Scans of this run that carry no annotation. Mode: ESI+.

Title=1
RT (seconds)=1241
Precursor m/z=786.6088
132.101 / 34
184.074 / 12
276.146 / 4
380.316 / 5
544.384 / 12
684.503 / 16
783.612 / 11
786.606 / 100

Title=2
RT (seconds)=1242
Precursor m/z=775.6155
70.064 / 4
116.070 / 13
159.125 / 3
184.073 / 5
265.252 / 5
285.217 / 2
380.316 / 43
439.388 / 31
455.385 / 20
511.411 / 14
566.461 / 4
607.470 / 4
647.500 / 15
758.591 / 21
775.616 / 100

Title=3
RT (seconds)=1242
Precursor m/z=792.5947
104.106 / 48
132.101 / 16
144.101 / 2
184.073 / 11
274.164 / 8
380.315 / 7
456.369 / 4
528.389 / 8
582.435 / 2
664.479 / 16
706.526 / 11
774.587 / 12
790.580 / 15
792.596 / 100

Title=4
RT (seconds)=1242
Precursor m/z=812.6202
104.106 / 46
132.101 / 36
184.073 / 14
290.160 / 3
544.384 / 4
570.399 / 8
641.444 / 5
710.519 / 29
810.605 / 42
812.623 / 100

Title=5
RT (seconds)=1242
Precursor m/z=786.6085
104.106 / 36
184.073 / 9
380.318 / 5
544.384 / 9
684.503 / 30
786.608 / 100

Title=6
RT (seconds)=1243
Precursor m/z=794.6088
104.106 / 44
132.101 / 17
160.096 / 6
184.073 / 12
274.164 / 11
332.169 / 6
380.317 / 5
402.247 / 2
456.368 / 9
474.378 / 5
528.390 / 18
554.406 / 3
624.485 / 4
664.476 / 12
706.524 / 21
774.586 / 10
776.601 / 8
792.596 / 87
794.611 / 100

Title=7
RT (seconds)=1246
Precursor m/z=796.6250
104.106 / 13
116.107 / 4
132.101 / 5
160.096 / 10
184.073 / 7
202.144 / 4
260.149 / 17
274.165 / 16
288.181 / 3
330.228 / 4
332.171 / 8
346.186 / 3
372.275 / 9
374.218 / 4
416.265 / 5
444.295 / 4
456.369 / 4
470.313 / 3
482.385 / 5
500.394 / 4
528.390 / 11
554.405 / 29
568.421 / 4
582.437 / 2
596.453 / 8
610.467 / 9
624.482 / 6
666.493 / 7
694.524 / 5
706.524 / 5
708.540 / 5
762.621 / 3
776.602 / 4
778.618 / 4
794.611 / 48
796.628 / 100

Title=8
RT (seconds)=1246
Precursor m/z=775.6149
70.064 / 3
116.070 / 11
184.074 / 9
380.316 / 43
439.390 / 22
455.385 / 10
511.411 / 8
607.468 / 31
758.592 / 23
775.616 / 100

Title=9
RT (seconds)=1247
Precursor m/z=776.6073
116.070 / 11
380.316 / 29
439.390 / 15
455.384 / 7
511.410 / 5
607.468 / 23
758.591 / 27
760.604 / 13
776.607 / 100

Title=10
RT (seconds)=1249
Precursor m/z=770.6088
104.107 / 13
132.101 / 4
160.096 / 3
184.073 / 3
260.148 / 7
456.369 / 4
528.391 / 9
584.454 / 4
668.508 / 29
752.602 / 7
768.597 / 27
770.612 / 100

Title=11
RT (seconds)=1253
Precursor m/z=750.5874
236.149 / 9
474.379 / 11
496.365 / 4
734.591 / 20
750.586 / 100

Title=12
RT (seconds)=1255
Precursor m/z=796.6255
104.107 / 7
117.078 / 2
144.101 / 6
162.112 / 5
200.128 / 3
236.149 / 32
260.149 / 7
274.165 / 5
290.160 / 3
332.170 / 4
372.274 / 4
374.217 / 2
400.269 / 2
416.264 / 3
418.281 / 2
430.279 / 3
444.296 / 3
470.312 / 2
482.384 / 10
496.363 / 5
498.379 / 14
500.394 / 34
514.374 / 22
541.398 / 2
554.405 / 20
568.420 / 3
596.453 / 5
610.468 / 5
624.484 / 3
626.463 / 4
694.525 / 10
708.542 / 3
762.624 / 13
778.618 / 15
794.611 / 9
796.628 / 100

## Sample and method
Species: Dichothrix
Instrument: impact II
Preparation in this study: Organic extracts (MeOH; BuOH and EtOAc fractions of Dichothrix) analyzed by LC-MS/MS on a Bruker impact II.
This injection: extract: butanol
Dataset: Sea Urchin Feeding studies
